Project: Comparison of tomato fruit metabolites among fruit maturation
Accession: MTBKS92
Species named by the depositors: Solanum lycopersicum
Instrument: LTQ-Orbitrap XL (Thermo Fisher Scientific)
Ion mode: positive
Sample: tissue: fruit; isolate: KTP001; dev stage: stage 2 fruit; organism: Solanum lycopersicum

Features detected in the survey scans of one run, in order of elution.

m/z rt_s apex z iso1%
327.054 606 5.3e4 - -
340.160 607 4.3e4 - -
578.307 607 3.2e4 - -
190.056 609 3.4e4 - -
760.303 609 3.1e4 - -
190.049 609 3.1e4 - -
274.201 611 6.7e4 - -
181.050 611 5.7e4 - -
199.203 611 5.4e4 - -
163.060 612 9.5e4 - -
360.129 612 8.1e4 - -
145.028 612 6.4e4 - -
822.303 612 3.3e4 1 47
343.102 612 3.2e4 - -
578.416 612 3.1e4 - -
582.239 614 1.8e5 1 30
549.254 614 6.3e4 - -
578.468 614 4.0e4 - -
393.058 614 3.9e4 - -
190.057 614 3.9e4 - -
403.160 614 3.7e4 - -
190.064 614 3.4e4 - -
327.041 614 3.3e4 - -
295.102 615 1.7e5 1 10
199.201 615 7.3e4 - -
774.282 615 4.0e4 - -
355.133 615 3.9e4 - -
190.061 615 3.9e4 - -
190.046 615 3.7e4 - -
355.070 615 3.6e4 - -
190.053 615 3.6e4 - -
190.067 615 3.3e4 - -
377.084 617 1.4e5 - -
464.170 617 4.9e4 - -
731.179 617 4.8e4 1 33
163.043 617 4.3e4 - -
259.081 617 3.9e4 - -
551.123 617 3.7e4 - -
160.133 617 3.1e4 - -
322.186 617 3.1e4 - -
